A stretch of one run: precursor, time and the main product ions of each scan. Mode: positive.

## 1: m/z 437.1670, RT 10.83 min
m_z 56.0367 I 26
m_z 124.0722 I 32
m_z 148.9819 I 27
m_z 149.0111 I 26
m_z 153.0195 I 26
m_z 158.9528 I 40
m_z 195.0296 I 31
m_z 199.0167 I 25
m_z 206.0291 I 29
m_z 233.0643 I 24
m_z 239.0826 I 34
m_z 242.2929 I 28
m_z 249.1070 I 31
m_z 255.0413 I 30
m_z 264.2419 I 31
m_z 265.0826 I 31
m_z 270.2992 I 27
m_z 271.0644 I 32
m_z 301.1398 I 25
m_z 327.2136 I 28
m_z 327.8824 I 40
m_z 328.2137 I 38
m_z 337.1324 I 30
m_z 353.1398 I 28
m_z 371.1418 I 25
m_z 419.2240 I 24
m_z 433.2878 I 25
m_z 437.1714 I 100

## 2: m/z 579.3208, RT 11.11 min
m_z 175.0265 I 10
m_z 176.0193 I 8
m_z 180.9427 I 9
m_z 184.0712 I 8
m_z 193.0084 I 8
m_z 208.9450 I 10
m_z 225.0232 I 8
m_z 251.0068 I 11
m_z 254.0361 I 8
m_z 255.0505 I 10
m_z 265.0121 I 9
m_z 297.0911 I 8
m_z 309.0255 I 9
m_z 324.1945 I 11
m_z 327.2038 I 10
m_z 331.1172 I 10
m_z 345.2072 I 10
m_z 351.2093 I 8
m_z 373.2108 I 13
m_z 375.2314 I 11
m_z 395.1145 I 9
m_z 435.1125 I 8
m_z 453.4335 I 13
m_z 463.0842 I 8
m_z 475.8410 I 9
m_z 511.3912 I 8
m_z 577.4077 I 11
m_z 579.3203 I 100

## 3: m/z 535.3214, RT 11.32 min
m_z 135.0032 I 10
m_z 141.0154 I 9
m_z 148.9808 I 7
m_z 193.0052 I 10
m_z 199.0533 I 7
m_z 235.0287 I 7
m_z 256.2624 I 8
m_z 259.1216 I 7
m_z 270.8574 I 8
m_z 275.7473 I 8
m_z 279.9953 I 7
m_z 282.0781 I 10
m_z 309.1779 I 8
m_z 311.1979 I 7
m_z 341.2043 I 16
m_z 343.2208 I 7
m_z 343.8052 I 8
m_z 355.2568 I 10
m_z 393.0042 I 9
m_z 409.1825 I 7
m_z 441.2101 I 9
m_z 450.2161 I 8
m_z 460.8011 I 10
m_z 469.2198 I 8
m_z 513.4967 I 7
m_z 525.1385 I 10
m_z 532.8973 I 10
m_z 535.3223 I 100

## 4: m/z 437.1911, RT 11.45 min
m_z 88.9517 I 23
m_z 128.0026 I 19
m_z 133.0235 I 22
m_z 133.1611 I 19
m_z 139.0091 I 19
m_z 150.0795 I 21
m_z 158.9619 I 23
m_z 158.9945 I 25
m_z 163.0014 I 37
m_z 172.0504 I 20
m_z 240.2627 I 20
m_z 253.0554 I 26
m_z 254.9468 I 21
m_z 255.0617 I 28
m_z 256.0557 I 19
m_z 265.0299 I 20
m_z 267.1700 I 23
m_z 304.2242 I 20
m_z 322.1030 I 19
m_z 325.2273 I 19
m_z 371.2459 I 24
m_z 380.2004 I 20
m_z 384.0941 I 23
m_z 390.2448 I 28
m_z 393.2486 I 24
m_z 434.3021 I 20
m_z 435.3295 I 24
m_z 437.1912 I 100

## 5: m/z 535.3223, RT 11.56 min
m_z 90.9768 I 8
m_z 91.9768 I 11
m_z 94.8684 I 11
m_z 175.0358 I 10
m_z 184.0324 I 8
m_z 241.0461 I 8
m_z 255.0830 I 9
m_z 255.1034 I 11
m_z 264.0504 I 9
m_z 274.1490 I 8
m_z 275.0449 I 8
m_z 283.0859 I 10
m_z 285.1884 I 8
m_z 298.0189 I 9
m_z 301.2154 I 8
m_z 313.0103 I 9
m_z 323.2352 I 9
m_z 343.2203 I 10
m_z 353.1977 I 8
m_z 399.1404 I 9
m_z 408.7929 I 9
m_z 441.1312 I 9
m_z 449.2292 I 8
m_z 485.3532 I 10
m_z 531.3480 I 9
m_z 532.3795 I 8
m_z 533.5267 I 12
m_z 535.3251 I 100

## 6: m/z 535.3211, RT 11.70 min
m_z 89.0643 I 17
m_z 134.9956 I 10
m_z 161.0237 I 13
m_z 162.9973 I 9
m_z 184.9828 I 11
m_z 189.0522 I 13
m_z 196.9974 I 10
m_z 226.0291 I 10
m_z 231.0869 I 10
m_z 233.0734 I 12
m_z 235.0167 I 13
m_z 275.0778 I 10
m_z 299.1901 I 12
m_z 304.1688 I 13
m_z 315.1851 I 15
m_z 319.2270 I 13
m_z 339.0854 I 9
m_z 351.2227 I 10
m_z 352.2232 I 11
m_z 367.1935 I 10
m_z 377.0984 I 11
m_z 381.7953 I 9
m_z 399.3428 I 14
m_z 401.2003 I 9
m_z 401.2678 I 13
m_z 415.1474 I 9
m_z 441.7939 I 12
m_z 535.3253 I 100

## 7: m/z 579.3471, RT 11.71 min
m_z 148.9881 I 8
m_z 163.8766 I 8
m_z 172.0374 I 12
m_z 178.9018 I 11
m_z 184.0269 I 7
m_z 198.9917 I 8
m_z 233.0734 I 8
m_z 239.0288 I 8
m_z 268.0742 I 8
m_z 272.1711 I 11
m_z 327.2296 I 30
m_z 331.0079 I 9
m_z 332.1264 I 10
m_z 399.0688 I 8
m_z 415.0826 I 8
m_z 437.1945 I 8
m_z 445.0392 I 12
m_z 445.3206 I 10
m_z 451.2335 I 8
m_z 492.3544 I 10
m_z 505.3181 I 10
m_z 510.2095 I 10
m_z 515.0613 I 9
m_z 517.3873 I 8
m_z 522.1458 I 10
m_z 530.3311 I 8
m_z 541.4162 I 10
m_z 579.3514 I 100

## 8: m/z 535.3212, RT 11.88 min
m_z 50.0202 I 10
m_z 148.9809 I 9
m_z 161.0163 I 9
m_z 162.9979 I 14
m_z 213.0505 I 10
m_z 217.0060 I 9
m_z 221.0031 I 9
m_z 234.0791 I 9
m_z 237.0997 I 9
m_z 239.0474 I 12
m_z 243.1184 I 10
m_z 257.0621 I 9
m_z 262.1739 I 9
m_z 301.2224 I 10
m_z 313.2144 I 9
m_z 315.9539 I 8
m_z 331.3807 I 10
m_z 343.2143 I 10
m_z 353.0521 I 16
m_z 370.9859 I 12
m_z 379.0157 I 11
m_z 396.2427 I 9
m_z 441.7939 I 9
m_z 445.0856 I 9
m_z 489.3159 I 12
m_z 502.4270 I 9
m_z 512.1559 I 10
m_z 535.3212 I 100

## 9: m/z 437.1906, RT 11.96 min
m_z 87.0423 I 14
m_z 111.0781 I 12
m_z 126.9703 I 11
m_z 129.0055 I 18
m_z 133.0695 I 17
m_z 137.0754 I 15
m_z 147.0824 I 13
m_z 148.1136 I 13
m_z 162.9959 I 20
m_z 189.0387 I 11
m_z 201.0121 I 11
m_z 201.1654 I 11
m_z 214.2564 I 21
m_z 227.0705 I 11
m_z 231.1052 I 14
m_z 235.0181 I 13
m_z 235.0443 I 12
m_z 241.0508 I 12
m_z 255.0648 I 15
m_z 268.1297 I 12
m_z 301.1798 I 15
m_z 303.0848 I 17
m_z 305.7485 I 11
m_z 323.0173 I 11
m_z 325.2126 I 44
m_z 369.1428 I 13
m_z 391.2414 I 14
m_z 437.1927 I 100

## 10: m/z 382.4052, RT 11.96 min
m_z 74.0592 I 12
m_z 98.0960 I 12
m_z 113.0245 I 10
m_z 122.9792 I 11
m_z 124.9379 I 10
m_z 148.9785 I 9
m_z 159.9812 I 11
m_z 160.0014 I 9
m_z 161.1576 I 10
m_z 168.9901 I 9
m_z 171.0768 I 11
m_z 172.9850 I 10
m_z 177.0138 I 9
m_z 177.0456 I 14
m_z 178.0150 I 13
m_z 201.1147 I 11
m_z 215.2614 I 10
m_z 215.9707 I 12
m_z 217.0910 I 9
m_z 229.1090 I 10
m_z 245.0906 I 13
m_z 295.1844 I 10
m_z 299.1250 I 10
m_z 307.1648 I 10
m_z 315.1938 I 11
m_z 340.3607 I 12
m_z 340.3936 I 11
m_z 382.4066 I 100

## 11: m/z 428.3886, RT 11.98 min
m_z 90.9755 I 4
m_z 128.0184 I 2
m_z 158.9616 I 7
m_z 172.0036 I 2
m_z 176.9847 I 2
m_z 199.0031 I 2
m_z 202.8917 I 2
m_z 221.0098 I 2
m_z 226.9552 I 2
m_z 227.0273 I 2
m_z 255.0598 I 2
m_z 257.1449 I 2
m_z 258.1819 I 3
m_z 258.3098 I 2
m_z 277.0299 I 2
m_z 294.9965 I 2
m_z 315.1276 I 2
m_z 327.2298 I 3
m_z 335.1220 I 2
m_z 369.2688 I 2
m_z 373.2329 I 2
m_z 383.2896 I 2
m_z 387.4486 I 2
m_z 409.4082 I 3
m_z 409.8829 I 2
m_z 413.3658 I 2
m_z 426.2693 I 2
m_z 428.3882 I 100

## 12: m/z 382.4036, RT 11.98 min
m_z 90.9768 I 11
m_z 97.0728 I 10
m_z 108.0796 I 11
m_z 144.9948 I 11
m_z 151.1457 I 8
m_z 162.8908 I 10
m_z 168.2132 I 9
m_z 173.0114 I 12
m_z 177.0508 I 9
m_z 189.0031 I 8
m_z 189.0441 I 8
m_z 195.1215 I 13
m_z 208.8727 I 9
m_z 210.9348 I 9
m_z 214.0178 I 8
m_z 226.1309 I 9
m_z 233.2314 I 10
m_z 294.1572 I 9
m_z 317.1741 I 11
m_z 318.2583 I 9
m_z 326.1653 I 8
m_z 337.1301 I 17
m_z 340.3965 I 9
m_z 343.1167 I 11
m_z 344.2250 I 9
m_z 353.1305 I 10
m_z 365.2308 I 9
m_z 382.4058 I 100

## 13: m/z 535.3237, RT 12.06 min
m_z 94.9440 I 10
m_z 138.0149 I 11
m_z 145.0236 I 9
m_z 162.9999 I 8
m_z 231.0417 I 9
m_z 247.1020 I 18
m_z 283.1813 I 10
m_z 289.1061 I 8
m_z 289.1771 I 8
m_z 299.1903 I 8
m_z 318.8154 I 10
m_z 327.2305 I 8
m_z 329.0437 I 9
m_z 332.9858 I 10
m_z 343.2181 I 15
m_z 352.0406 I 8
m_z 353.1642 I 9
m_z 356.9924 I 8
m_z 365.1093 I 9
m_z 367.1938 I 9
m_z 371.2502 I 9
m_z 393.1545 I 8
m_z 412.1116 I 11
m_z 470.3321 I 9
m_z 479.8250 I 9
m_z 490.3367 I 8
m_z 517.3967 I 9
m_z 535.3212 I 100

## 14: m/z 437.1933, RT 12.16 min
m_z 90.9760 I 15
m_z 130.9978 I 16
m_z 134.9981 I 23
m_z 143.9174 I 15
m_z 146.9788 I 14
m_z 150.1382 I 16
m_z 162.9959 I 23
m_z 187.0061 I 21
m_z 187.0407 I 16
m_z 204.1055 I 15
m_z 214.2216 I 16
m_z 230.9904 I 26
m_z 233.0827 I 15
m_z 239.0537 I 14
m_z 242.2824 I 15
m_z 255.0508 I 21
m_z 255.2456 I 20
m_z 259.0932 I 16
m_z 299.0358 I 16
m_z 301.1316 I 14
m_z 301.2101 I 14
m_z 317.2451 I 17
m_z 325.2193 I 22
m_z 327.2291 I 34
m_z 372.1395 I 15
m_z 395.2701 I 18
m_z 417.2242 I 18
m_z 437.1949 I 100

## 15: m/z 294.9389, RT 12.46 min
m_z 48.9170 I 12
m_z 72.9547 I 12
m_z 76.9366 I 12
m_z 91.0564 I 11
m_z 112.0418 I 12
m_z 115.9632 I 100
m_z 117.9594 I 79
m_z 119.9558 I 24
m_z 125.8571 I 11
m_z 125.9631 I 13
m_z 133.9951 I 10
m_z 135.9696 I 11
m_z 142.1603 I 12
m_z 150.9551 I 10
m_z 158.9636 I 10
m_z 165.1233 I 10
m_z 179.1198 I 14
m_z 188.0205 I 11
m_z 207.0895 I 10
m_z 211.9478 I 26
m_z 213.9391 I 12
m_z 217.1172 I 11
m_z 221.0037 I 10
m_z 229.9570 I 24
m_z 229.9852 I 10
m_z 247.9691 I 10
m_z 254.2889 I 13
m_z 255.0566 I 12

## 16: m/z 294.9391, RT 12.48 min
m_z 74.0592 I 9
m_z 76.9332 I 10
m_z 114.9708 I 9
m_z 115.9643 I 100
m_z 116.9725 I 19
m_z 117.9602 I 65
m_z 119.9531 I 19
m_z 133.9749 I 12
m_z 135.9675 I 9
m_z 137.9659 I 9
m_z 144.0652 I 11
m_z 149.9531 I 8
m_z 152.0146 I 10
m_z 167.9916 I 10
m_z 201.0188 I 8
m_z 211.9442 I 24
m_z 213.1057 I 12
m_z 213.9441 I 11
m_z 216.0992 I 12
m_z 221.1576 I 9
m_z 222.0898 I 10
m_z 229.9551 I 9
m_z 235.0930 I 9
m_z 247.9765 I 16
m_z 250.1297 I 10
m_z 269.1593 I 9
m_z 292.2137 I 10
m_z 293.2205 I 9

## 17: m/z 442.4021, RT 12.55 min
m_z 82.8941 I 5
m_z 90.9787 I 5
m_z 158.9721 I 5
m_z 165.0011 I 5
m_z 175.1174 I 4
m_z 177.0588 I 4
m_z 179.0588 I 4
m_z 184.9802 I 5
m_z 185.0181 I 6
m_z 217.0090 I 5
m_z 327.2264 I 38
m_z 328.2292 I 15
m_z 329.2096 I 4
m_z 367.0376 I 5
m_z 370.3086 I 5
m_z 373.1639 I 5
m_z 373.2321 I 20
m_z 394.2826 I 4
m_z 397.1534 I 4
m_z 401.2681 I 5
m_z 407.3435 I 7
m_z 412.4991 I 4
m_z 414.2248 I 5
m_z 421.0169 I 4
m_z 439.5103 I 4
m_z 440.4061 I 5
m_z 440.5053 I 4
m_z 442.4040 I 100

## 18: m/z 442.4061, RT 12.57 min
m_z 90.9768 I 8
m_z 107.0529 I 11
m_z 189.0223 I 7
m_z 208.9676 I 7
m_z 213.1289 I 8
m_z 241.0308 I 8
m_z 255.0598 I 8
m_z 262.0098 I 9
m_z 269.0680 I 9
m_z 273.1396 I 10
m_z 285.1483 I 11
m_z 305.0989 I 7
m_z 305.2412 I 19
m_z 327.2279 I 64
m_z 329.2132 I 10
m_z 373.2372 I 21
m_z 374.1899 I 8
m_z 377.1720 I 8
m_z 377.4114 I 9
m_z 383.2574 I 9
m_z 386.3458 I 7
m_z 395.1791 I 8
m_z 403.2051 I 7
m_z 426.3647 I 9
m_z 431.1393 I 9
m_z 439.5064 I 15
m_z 440.2343 I 8
m_z 442.4055 I 100

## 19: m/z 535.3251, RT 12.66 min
m_z 155.0293 I 14
m_z 184.0271 I 12
m_z 200.9709 I 13
m_z 219.0372 I 16
m_z 221.0157 I 15
m_z 226.9687 I 12
m_z 247.1957 I 13
m_z 262.1772 I 17
m_z 266.9982 I 15
m_z 283.0609 I 12
m_z 310.1298 I 12
m_z 315.1630 I 13
m_z 316.3852 I 14
m_z 328.2221 I 13
m_z 330.8130 I 14
m_z 333.1382 I 13
m_z 343.2199 I 13
m_z 355.2594 I 26
m_z 376.3155 I 12
m_z 424.1184 I 14
m_z 427.1861 I 14
m_z 466.3915 I 12
m_z 469.2507 I 16
m_z 474.2374 I 12
m_z 487.3437 I 12
m_z 496.8508 I 12
m_z 533.4260 I 13
m_z 535.3270 I 100

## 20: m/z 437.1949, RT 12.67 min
m_z 48.0561 I 11
m_z 90.9730 I 12
m_z 131.0000 I 14
m_z 135.0099 I 11
m_z 149.0149 I 12
m_z 156.9860 I 14
m_z 158.9946 I 11
m_z 162.9988 I 25
m_z 163.0230 I 10
m_z 179.1040 I 11
m_z 183.0710 I 11
m_z 185.0181 I 11
m_z 221.0009 I 12
m_z 226.9687 I 11
m_z 227.0256 I 11
m_z 239.0812 I 12
m_z 242.2863 I 19
m_z 255.0571 I 16
m_z 256.0652 I 12
m_z 257.0749 I 13
m_z 289.1804 I 11
m_z 303.1207 I 13
m_z 327.2255 I 28
m_z 329.1302 I 13
m_z 373.0602 I 11
m_z 389.1601 I 12
m_z 434.1844 I 13
m_z 437.1929 I 100

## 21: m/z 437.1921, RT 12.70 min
m_z 135.0143 I 17
m_z 141.9970 I 14
m_z 158.9822 I 17
m_z 170.0514 I 16
m_z 171.0002 I 14
m_z 172.9906 I 15
m_z 184.1701 I 15
m_z 193.0833 I 17
m_z 230.1091 I 16
m_z 239.2320 I 19
m_z 255.0596 I 37
m_z 285.0981 I 16
m_z 301.1915 I 19
m_z 313.2389 I 16
m_z 325.2113 I 14
m_z 325.6918 I 17
m_z 327.2388 I 17
m_z 341.1755 I 15
m_z 347.2089 I 14
m_z 369.2346 I 24
m_z 373.2388 I 19
m_z 377.1837 I 15
m_z 391.1746 I 17
m_z 393.2335 I 15
m_z 393.2650 I 20
m_z 420.1935 I 14
m_z 435.3182 I 14
m_z 437.1969 I 100

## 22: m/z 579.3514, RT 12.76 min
m_z 155.0292 I 12
m_z 161.0238 I 11
m_z 221.0077 I 12
m_z 239.0596 I 10
m_z 239.9086 I 13
m_z 255.0566 I 11
m_z 283.0775 I 11
m_z 287.0883 I 9
m_z 298.9598 I 10
m_z 303.1574 I 9
m_z 308.0292 I 11
m_z 327.2199 I 27
m_z 345.1226 I 10
m_z 373.2400 I 16
m_z 374.2280 I 17
m_z 390.1841 I 10
m_z 393.0794 I 10
m_z 394.9813 I 9
m_z 401.2599 I 10
m_z 411.2240 I 12
m_z 417.2148 I 10
m_z 437.2486 I 13
m_z 443.1333 I 10
m_z 488.2829 I 11
m_z 516.2441 I 11
m_z 531.3754 I 14
m_z 532.1959 I 16
m_z 579.3479 I 100

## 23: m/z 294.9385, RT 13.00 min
m_z 90.9351 I 8
m_z 94.9517 I 8
m_z 98.9740 I 10
m_z 112.1471 I 8
m_z 115.9648 I 100
m_z 116.9738 I 12
m_z 117.9596 I 59
m_z 119.9596 I 17
m_z 125.0623 I 9
m_z 126.9658 I 9
m_z 128.9694 I 8
m_z 133.9737 I 16
m_z 135.9757 I 8
m_z 139.8448 I 8
m_z 143.9579 I 9
m_z 186.1364 I 8
m_z 194.1841 I 9
m_z 207.0925 I 8
m_z 208.1004 I 9
m_z 211.9474 I 8
m_z 216.0905 I 8
m_z 229.0668 I 9
m_z 229.9566 I 17
m_z 231.9512 I 8
m_z 237.0997 I 8
m_z 249.9599 I 8
m_z 254.2872 I 8
m_z 280.1187 I 8

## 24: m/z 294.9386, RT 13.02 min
m_z 90.9790 I 10
m_z 114.9517 I 10
m_z 115.9643 I 91
m_z 116.9708 I 20
m_z 117.9594 I 100
m_z 118.9613 I 11
m_z 119.9555 I 28
m_z 120.9607 I 8
m_z 133.9735 I 18
m_z 134.9796 I 11
m_z 135.9700 I 17
m_z 143.9627 I 10
m_z 145.9636 I 11
m_z 149.0587 I 9
m_z 157.9437 I 9
m_z 158.9647 I 18
m_z 162.0143 I 10
m_z 181.0887 I 10
m_z 185.9657 I 12
m_z 197.0256 I 11
m_z 211.9437 I 10
m_z 216.1227 I 11
m_z 229.9550 I 26
m_z 231.9510 I 11
m_z 236.1337 I 11
m_z 247.9659 I 24
m_z 249.9632 I 12
m_z 256.1452 I 10

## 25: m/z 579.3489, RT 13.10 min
m_z 125.9688 I 6
m_z 135.0050 I 6
m_z 152.9867 I 6
m_z 158.9671 I 6
m_z 189.0524 I 8
m_z 219.0785 I 6
m_z 233.0104 I 6
m_z 233.0372 I 7
m_z 235.0200 I 7
m_z 255.0577 I 6
m_z 265.1791 I 7
m_z 272.9886 I 8
m_z 315.0748 I 7
m_z 325.2112 I 6
m_z 327.2274 I 12
m_z 343.2090 I 7
m_z 344.7906 I 7
m_z 349.2379 I 8
m_z 352.2459 I 7
m_z 371.1737 I 7
m_z 374.2411 I 10
m_z 386.4084 I 8
m_z 446.1223 I 8
m_z 462.2111 I 6
m_z 481.2326 I 7
m_z 514.2051 I 7
m_z 577.2881 I 8
m_z 579.3474 I 100

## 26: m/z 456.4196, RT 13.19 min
m_z 158.9646 I 4
m_z 161.1299 I 5
m_z 181.0862 I 4
m_z 189.0032 I 4
m_z 191.1024 I 5
m_z 193.0079 I 6
m_z 216.1458 I 5
m_z 221.0010 I 4
m_z 230.0880 I 4
m_z 255.0611 I 6
m_z 286.0957 I 4
m_z 294.1505 I 5
m_z 299.1976 I 4
m_z 320.9735 I 4
m_z 323.2159 I 6
m_z 325.2184 I 6
m_z 327.2253 I 4
m_z 327.8225 I 5
m_z 343.2225 I 10
m_z 373.2241 I 4
m_z 408.3432 I 4
m_z 411.2888 I 5
m_z 413.2545 I 4
m_z 443.7113 I 4
m_z 453.4281 I 4
m_z 453.5128 I 4
m_z 454.2873 I 5
m_z 456.4222 I 100

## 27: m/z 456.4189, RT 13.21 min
m_z 103.9049 I 6
m_z 128.8971 I 5
m_z 152.0832 I 6
m_z 170.0409 I 6
m_z 218.1203 I 8
m_z 232.1398 I 6
m_z 237.1059 I 6
m_z 243.1621 I 5
m_z 246.0001 I 6
m_z 246.1436 I 6
m_z 255.0646 I 10
m_z 261.1321 I 7
m_z 273.1314 I 6
m_z 285.0845 I 5
m_z 287.1490 I 5
m_z 290.9985 I 6
m_z 302.2376 I 6
m_z 321.2406 I 7
m_z 323.0424 I 6
m_z 323.9827 I 6
m_z 341.2426 I 9
m_z 388.2039 I 6
m_z 391.1587 I 6
m_z 409.3399 I 6
m_z 416.1528 I 6
m_z 420.3564 I 5
m_z 425.2448 I 6
m_z 456.4196 I 100

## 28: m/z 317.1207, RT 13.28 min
m_z 106.0639 I 9
m_z 123.1093 I 9
m_z 131.0410 I 11
m_z 132.9456 I 14
m_z 133.9291 I 13
m_z 135.9293 I 19
m_z 136.0857 I 12
m_z 137.9192 I 11
m_z 139.0912 I 9
m_z 151.0773 I 9
m_z 151.9435 I 9
m_z 153.9429 I 9
m_z 166.9677 I 8
m_z 176.1157 I 11
m_z 189.0906 I 8
m_z 196.0918 I 12
m_z 203.1069 I 9
m_z 204.9639 I 8
m_z 221.1043 I 16
m_z 233.7325 I 9
m_z 245.1154 I 10
m_z 251.8681 I 12
m_z 269.1886 I 9
m_z 274.0042 I 8
m_z 276.1307 I 11
m_z 298.2317 I 12
m_z 315.1908 I 29
m_z 317.1211 I 100

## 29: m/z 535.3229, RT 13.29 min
m_z 155.0342 I 16
m_z 158.9670 I 11
m_z 172.0062 I 11
m_z 173.0218 I 11
m_z 183.0710 I 10
m_z 193.0059 I 8
m_z 202.0460 I 9
m_z 209.0854 I 8
m_z 215.0718 I 9
m_z 217.1173 I 9
m_z 239.0750 I 8
m_z 255.0581 I 8
m_z 266.1704 I 10
m_z 269.1527 I 9
m_z 285.9443 I 11
m_z 301.0878 I 8
m_z 302.1096 I 9
m_z 317.1209 I 9
m_z 348.2206 I 9
m_z 401.1682 I 12
m_z 415.0788 I 9
m_z 421.2166 I 10
m_z 447.2136 I 8
m_z 467.1945 I 8
m_z 471.1299 I 8
m_z 478.8239 I 10
m_z 491.3407 I 9
m_z 535.3233 I 100

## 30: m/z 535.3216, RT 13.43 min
m_z 162.9996 I 12
m_z 181.0859 I 11
m_z 214.0205 I 11
m_z 263.0240 I 13
m_z 265.0363 I 14
m_z 267.0563 I 12
m_z 287.1116 I 12
m_z 295.0406 I 14
m_z 301.0668 I 12
m_z 303.8325 I 15
m_z 313.1050 I 11
m_z 315.1943 I 13
m_z 316.0384 I 14
m_z 319.1664 I 12
m_z 327.1817 I 11
m_z 331.0874 I 12
m_z 334.9652 I 13
m_z 345.1925 I 12
m_z 361.1542 I 12
m_z 385.1896 I 11
m_z 418.1501 I 12
m_z 425.1337 I 12
m_z 441.7950 I 15
m_z 441.8911 I 13
m_z 473.3757 I 11
m_z 491.2722 I 16
m_z 495.8315 I 14
m_z 535.3242 I 100

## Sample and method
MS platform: maXis
Study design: Human breast milk was extracted with different solvents to compare extraction efficiency for untargeted metabolomics. Runs include blanks, dilution tests and solvent screen samples.
Method: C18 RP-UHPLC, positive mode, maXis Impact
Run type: blank
Title: Breast Milk metabolomics - Solvent Screen
Tags: Breast Milk
Accession: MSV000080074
